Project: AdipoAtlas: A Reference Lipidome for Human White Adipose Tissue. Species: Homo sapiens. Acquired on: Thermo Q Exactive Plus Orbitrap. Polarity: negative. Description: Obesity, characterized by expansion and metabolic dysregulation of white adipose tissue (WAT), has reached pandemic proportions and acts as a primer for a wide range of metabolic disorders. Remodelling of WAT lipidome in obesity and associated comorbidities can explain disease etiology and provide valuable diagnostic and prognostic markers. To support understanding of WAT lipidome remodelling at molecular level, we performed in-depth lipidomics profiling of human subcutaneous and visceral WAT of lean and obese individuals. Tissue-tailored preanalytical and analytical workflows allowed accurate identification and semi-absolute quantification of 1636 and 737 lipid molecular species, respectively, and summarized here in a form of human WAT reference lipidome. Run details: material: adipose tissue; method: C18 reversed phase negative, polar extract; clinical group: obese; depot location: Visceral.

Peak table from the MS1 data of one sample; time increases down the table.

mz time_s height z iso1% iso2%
776.600 1068 9.2e5 - - -
790.539 1068 6.9e4 1 58 -
827.628 1068 6.0e4 - - -
804.610 1068 5.8e4 - - -
778.607 1068 4.9e4 1 20 -
715.573 1068 4.7e4 1 60 -
807.585 1070 4.5e5 - - -
804.614 1070 9.1e4 1 50 -
581.526 1070 7.2e4 - - -
745.558 1070 4.7e4 - - -
718.538 1070 4.4e4 1 46 -
770.563 1070 3.8e4 1 36 -
596.526 1071 6.2e4 - - -
781.569 1071 1.1e5 1 16 -
800.582 1071 4.1e4 - - -
874.569 1072 1.3e5 - - -
847.551 1072 1.3e5 - - -
744.553 1072 1.0e5 - - -
108.935 1072 1.4e5 - - -
772.550 1072 1.1e5 - - -
794.547 1072 1.0e5 - - -
201.146 1072 4.1e4 - - -
805.540 1072 3.9e4 - - -
846.547 1074 2.8e5 - - -
804.536 1074 8.1e4 - - -
808.588 1074 6.4e4 - - -
773.553 1074 5.4e4 - - -
875.572 1074 4.1e4 1 26 -
112.985 1074 1.3e6 - - -
872.563 1074 9.2e5 1 52 -
822.565 1074 2.3e5 1 45 -
934.534 1074 8.2e4 1 44 17
795.551 1074 6.1e4 - - -
803.619 1074 5.3e4 - - -
856.538 1074 3.8e4 1 41 -
133.012 1074 3.8e4 - - -
160.976 1075 3.9e4 - - -
857.601 1076 6.3e4 - - -
801.613 1077 4.2e5 1 43 -
584.526 1077 3.6e5 - - -
768.555 1077 1.5e5 1 47 -
941.554 1077 9.1e4 - - -
854.646 1077 3.8e4 - - -
690.508 1079 3.9e4 1 44 -
742.539 1081 4.5e5 1 48 -
775.550 1081 6.7e4 1 46 -
772.594 1081 3.8e4 1 51 -
869.600 1081 3.7e4 1 62 -
585.529 1082 1.3e5 - - -
1008.538 1082 4.8e4 - - -
716.523 1083 7.6e5 1 44 10
922.579 1083 2.6e5 1 52 15
940.550 1083 1.8e5 - - -
880.607 1083 1.3e5 - - -
712.529 1083 7.5e4 - - -
784.511 1083 7.3e4 1 46 -
160.976 1084 5.4e4 - - -
736.529 1084 1.6e5 1 46 15
990.566 1085 6.8e4 - - -
857.610 1085 8.8e4 1 28 -
881.610 1085 7.6e4 - - -
178.978 1086 2.1e5 - - -
853.644 1086 6.2e4 - - -
788.544 1086 6.0e4 - - -
744.545 1086 4.6e4 - - -
132.868 1088 1.3e6 - - -
115.921 1088 1.2e5 - - -
835.530 1088 7.1e4 - - -
902.514 1088 4.7e4 - - -
767.543 1089 6.4e5 1 22 -
834.527 1089 1.5e5 - - -
628.552 1089 1.0e5 1 39 15
798.565 1089 9.5e4 1 57 -
961.553 1093 4.2e4 - - -
830.633 1093 3.9e4 1 51 -
832.598 1093 9.4e5 - - -
134.865 1093 6.7e5 - - -
596.526 1093 1.1e5 1 46 10
178.978 1094 2.2e5 1 6 -
898.579 1096 9.0e5 1 50 15
966.566 1096 2.9e5 1 61 17
833.601 1096 1.8e5 1 19 -
792.576 1096 1.5e5 1 40 10
820.563 1096 9.3e4 1 61 -
888.551 1096 5.4e4 1 61 -
1028.537 1096 4.6e4 1 57 -
134.865 1097 7.5e5 - - -
1034.554 1097 1.1e5 1 60 20
712.529 1097 8.0e4 - - -
960.549 1097 6.8e4 - - -
750.544 1097 4.4e5 1 49 13
1102.541 1097 5.0e4 1 55 -
742.539 1098 6.6e5 1 44 -
160.976 1099 8.2e4 - - -
818.532 1100 5.9e4 - - -
878.514 1102 3.8e4 1 53 -
777.613 1102 1.3e5 1 47 -
810.527 1102 1.0e5 1 44 -
622.542 1102 5.3e4 - - -
630.484 1103 4.0e4 1 31 -
774.544 1103 2.4e5 1 46 -
744.545 1103 8.3e4 - - -
842.532 1103 4.5e4 - - -
572.432 1103 4.1e4 1 36 -
568.531 1104 1.6e5 - - -
160.976 1104 9.1e4 - - -
569.534 1105 6.0e4 - - -
629.480 1106 9.8e4 - - -
655.496 1106 3.0e5 1 43 10
816.577 1106 9.3e4 1 47 -
654.500 1106 8.5e4 - - -
160.976 1107 1.0e5 - - -
620.562 1107 4.2e4 - - -
584.518 1110 5.7e4 1 48 37
594.547 1110 6.3e5 1 40 -
239.060 1110 7.9e4 - - -
313.078 1110 4.6e4 - - -
841.644 1110 3.8e4 - - -
596.553 1113 5.2e4 - - -
160.976 1113 1.0e5 - - -
886.579 1113 4.6e4 - - -
992.582 1113 4.0e4 - - -
856.569 1114 2.1e5 1 47 16
898.541 1114 4.3e4 1 57 -
788.581 1114 1.2e6 1 45 11
762.565 1114 5.5e5 1 45 11
856.607 1114 5.3e5 1 51 15
818.592 1114 2.2e5 1 48 11
838.597 1114 1.7e5 1 57 -
789.612 1114 1.4e5 1 49 -
924.595 1114 1.1e5 1 48 17
830.553 1114 9.3e4 1 51 -
924.557 1114 8.7e4 1 57 -
992.543 1114 3.8e4 1 56 -
1261.814 1115 6.5e4 1 68 -
160.976 1117 9.2e4 - - -
768.516 1118 2.7e5 1 41 9
681.511 1118 2.2e5 - - -
680.515 1118 5.5e4 - - -
904.491 1118 4.1e4 - - -
768.555 1119 1.2e5 1 48 18
836.503 1119 1.0e5 1 50 13
815.628 1119 4.1e4 - - -
158.975 1120 4.3e5 - - -
682.515 1120 9.3e4 - - -
116.921 1120 4.8e4 - - -
674.513 1121 5.4e4 - - -
707.527 1122 9.7e4 1 48 14
776.560 1124 2.3e5 - - -
844.547 1124 3.9e4 1 64 -
948.489 1124 3.8e4 1 50 -
954.506 1125 9.8e4 1 52 -
818.532 1125 4.5e5 1 46 13
886.519 1125 1.8e5 1 53 13
816.613 1125 1.6e5 - - -
159.975 1125 5.0e4 - - -
1022.494 1126 3.9e4 1 53 -
777.563 1126 1.0e5 - - -
1235.799 1127 7.8e4 - - -
792.603 1127 6.8e4 - - -
160.976 1127 1.0e5 - - -
859.588 1129 4.8e4 1 35 -
1236.802 1129 5.7e4 - - -
770.571 1130 6.6e4 - - -
790.597 1131 5.2e5 1 55 -
858.584 1131 9.5e4 - - -
430.928 1131 5.2e4 - - -
926.572 1131 4.3e4 1 60 -
662.573 1131 1.2e5 1 50 -
317.951 1132 4.8e4 - - -
372.901 1132 4.4e4 - - -
588.898 1133 6.7e4 - - -
814.597 1133 3.5e5 - - -
384.935 1133 3.5e5 1 8 -
764.581 1133 3.3e5 1 43 -
600.513 1133 2.4e5 1 38 31
520.910 1133 1.3e5 - - -
882.584 1133 8.6e4 - - -
582.881 1133 7.4e4 - - -
841.616 1133 6.4e4 - - -
832.569 1133 6.1e4 1 51 -
1014.710 1133 5.2e4 - - -
678.529 1133 4.7e4 1 32 -
240.929 1133 4.3e4 - - -
844.607 1133 3.7e4 1 48 -
514.893 1134 1.3e5 - - -
508.876 1134 4.6e4 - - -
862.519 1135 1.0e5 - - -
322.904 1135 5.9e4 - - -
840.612 1136 1.1e5 - - -
374.906 1136 7.8e4 - - -
930.507 1136 5.3e4 1 65 -
368.889 1136 5.1e4 - - -
452.923 1136 2.3e5 - - -
238.932 1136 1.3e5 - - -
882.623 1136 7.8e4 1 55 -
440.889 1136 5.5e4 - - -
442.894 1136 5.2e4 - - -
300.902 1136 4.4e4 - - -
766.588 1136 3.8e4 - - -
794.532 1137 2.7e5 1 45 14
815.600 1137 1.6e5 - - -
306.919 1137 1.3e5 - - -
308.916 1137 5.2e4 - - -
863.522 1137 5.2e4 1 47 -
232.915 1137 5.0e4 - - -
446.906 1137 1.8e5 - - -
728.551 1138 1.3e5 1 21 -
626.528 1139 1.6e5 1 63 36
653.547 1139 5.5e4 1 43 -
636.557 1140 1.0e6 1 42 9
688.588 1140 3.1e5 1 54 12
794.570 1140 8.5e4 1 55 -
678.560 1140 5.2e4 1 59 -
640.552 1143 4.5e4 - - -
923.647 1144 2.8e5 - - -
1059.621 1144 5.0e4 1 65 25
858.668 1144 4.6e4 - - -
966.695 1144 7.4e4 - - -
800.581 1144 6.0e4 1 61 -
992.637 1144 5.8e4 1 38 -
991.634 1146 1.0e5 - - -
748.528 1146 9.7e4 1 54 -
1008.667 1146 4.8e4 1 77 -
134.865 1146 8.9e5 - - -
722.513 1146 2.8e5 1 41 11
924.650 1146 1.7e5 1 30 -
940.680 1146 1.5e5 1 61 28
858.623 1146 1.4e5 1 54 -
817.616 1146 1.1e5 - - -
967.699 1146 4.9e4 1 35 -
871.616 1149 3.0e5 1 48 15
939.603 1149 1.2e5 - - -
743.604 1149 4.0e4 - - -
608.562 1150 4.1e4 - - -
806.592 1152 5.5e5 1 46 -
900.595 1152 4.8e5 1 50 -
752.560 1152 2.0e5 1 47 10
940.606 1152 6.4e4 - - -
609.557 1152 6.4e4 1 46 -
822.579 1152 5.6e4 - - -
1007.589 1152 4.7e4 1 52 -
852.657 1152 4.4e4 - - -
962.565 1152 4.0e4 1 51 -
874.579 1153 8.7e4 - - -
1036.569 1153 7.2e4 - - -
902.601 1154 7.5e4 1 24 -
313.078 1154 4.8e4 - - -
808.598 1155 6.8e4 - - -
239.060 1155 5.4e4 - - -
875.582 1155 4.2e4 1 34 -
835.617 1156 8.4e4 - - -
714.544 1156 5.8e4 - - -
832.650 1156 3.9e4 - - -
829.644 1159 1.0e6 1 50 12
968.582 1159 1.9e5 1 52 -
812.542 1159 1.4e5 1 45 13
965.619 1159 6.7e4 1 55 -
880.529 1159 5.1e4 1 43 -
612.557 1159 4.9e4 1 54 -
1037.573 1159 3.8e4 1 41 -
744.555 1159 8.1e5 1 49 13
897.631 1159 1.8e5 1 52 16
698.513 1159 1.3e5 1 42 8
800.626 1159 9.0e4 1 49 17
115.021 1159 8.4e4 - - -
916.680 1159 5.8e4 1 58 -
724.529 1159 4.0e4 - - -
1104.556 1159 3.8e4 - - -
134.865 1162 9.1e5 - - -
676.588 1165 1.0e5 1 43 -
105.017 1165 8.6e4 - - -
826.642 1165 4.2e4 - - -
248.960 1166 1.2e6 - - -
104.021 1167 4.9e4 - - -
160.976 1168 1.3e5 - - -
135.011 1168 7.3e4 - - -
256.955 1168 6.8e4 - - -
624.557 1172 1.7e5 1 43 13
648.594 1172 5.0e4 - - -
846.563 1172 3.9e4 1 60 -
614.528 1172 3.7e4 1 40 -
778.576 1172 1.9e5 1 47 17
112.988 1172 4.6e4 - - -
716.524 1174 6.2e4 - - -
650.573 1175 9.9e4 - - -
710.546 1175 6.0e4 - - -
668.546 1176 4.4e4 1 36 -
655.508 1176 6.5e4 1 58 -
372.901 1176 6.1e4 - - -
639.521 1176 4.6e4 1 42 -
665.536 1176 3.7e4 1 60 -
159.975 1177 8.9e4 - - -
658.518 1177 7.0e4 1 40 22
629.492 1178 5.2e4 1 42 36
875.686 1178 4.9e4 - - -
158.978 1179 1.1e6 - - -
158.975 1179 7.5e5 - - -
115.921 1179 6.0e5 - - -
683.527 1179 4.1e5 1 41 13
100.933 1179 3.8e5 - - -
160.976 1179 1.6e5 - - -
709.543 1179 1.4e5 - - -
712.553 1179 1.3e5 1 46 -
766.539 1179 1.2e5 1 41 -
984.706 1179 8.7e4 1 61 18
596.562 1179 8.3e4 - - -
657.513 1179 7.4e4 - - -
651.576 1179 5.5e4 - - -
101.934 1179 5.0e4 - - -
1179.781 1179 4.6e4 - - -
872.683 1179 4.5e4 - - -
295.954 1179 4.2e4 - - -
708.547 1179 3.9e4 - - -
644.851 1181 4.3e4 - - -
527.447 1181 1.8e5 1 43 8
682.531 1181 1.1e5 - - -
304.914 1181 9.1e4 - - -
390.892 1181 7.5e4 - - -
1178.778 1181 7.3e4 - - -
116.921 1181 7.2e4 - - -
210.884 1181 4.4e4 - - -
514.893 1182 2.9e5 - - -
440.889 1182 8.3e4 - - -
468.896 1182 6.8e4 - - -
521.913 1182 3.8e4 - - -
530.867 1182 3.7e4 - - -
612.549 1182 2.1e5 - - -
322.904 1182 1.0e5 - - -
508.876 1182 7.2e4 - - -
724.872 1182 5.3e4 - - -
604.872 1182 4.2e4 - - -
446.906 1183 3.8e5 1 10 -
400.909 1183 6.2e4 - - -
364.938 1183 5.6e4 - - -
379.922 1183 5.1e4 - - -
363.942 1183 4.0e4 - - -
462.880 1183 3.8e4 - - -
613.553 1184 8.7e4 1 14 -
639.568 1184 6.4e4 - - -
424.911 1184 4.2e4 - - -
296.890 1184 4.1e4 - - -
520.910 1184 3.6e5 - - -
582.881 1184 2.0e5 1 11 -
442.894 1184 1.3e5 - - -
674.609 1184 9.5e4 - - -
368.889 1184 9.2e4 - - -
288.936 1184 6.8e4 - - -
578.869 1184 6.4e4 - - -
385.939 1184 5.8e4 - - -
170.944 1184 5.4e4 - - -
352.912 1184 4.2e4 - - -
492.899 1184 3.8e4 - - -
452.923 1185 5.7e5 1 10 -
100.905 1185 2.1e5 - - -
650.868 1185 1.0e5 1 15 -
614.546 1185 7.2e4 - - -
718.855 1185 6.5e4 - - -
504.864 1185 5.4e4 - - -
458.879 1185 4.9e4 - - -
588.898 1185 2.2e5 - - -
333.938 1185 5.5e4 - - -
566.903 1185 5.4e4 - - -
394.892 1185 4.4e4 - - -
248.900 1185 3.9e4 - - -
656.885 1186 9.6e4 - - -
572.851 1186 4.2e4 - - -
146.966 1186 4.1e4 - - -
374.906 1186 1.5e5 - - -
510.881 1186 9.8e4 - - -
498.916 1186 5.9e4 - - -
444.891 1186 4.2e4 - - -
675.613 1186 4.0e4 - - -
536.884 1187 6.2e4 - - -
576.864 1188 6.5e4 - - -
376.903 1188 5.4e4 - - -
805.645 1189 4.5e4 1 51 -
817.644 1189 3.6e5 1 53 15
1263.830 1189 5.7e4 1 66 29
191.946 1189 4.7e4 - - -
664.589 1190 7.4e5 1 42 -
1017.729 1190 2.7e5 - - -
654.560 1190 1.7e5 - - -
885.631 1190 9.9e4 1 47 -
1085.717 1190 9.7e4 - - -
742.539 1190 6.9e4 1 42 -
1006.696 1190 5.1e4 1 75 -
656.556 1190 4.8e4 1 59 -
953.618 1190 3.9e4 1 66 -
119.947 1190 3.7e4 - - -
197.963 1190 3.9e4 - - -
666.595 1192 7.1e4 - - -
796.547 1193 1.6e5 - - -
730.566 1193 9.5e4 - - -
702.544 1193 3.9e4 - - -
865.538 1193 3.9e4 - - -
1018.732 1194 8.9e4 - - -
728.560 1194 8.4e5 1 47 -
843.659 1194 5.1e5 - - -
1016.725 1194 4.7e5 - - -
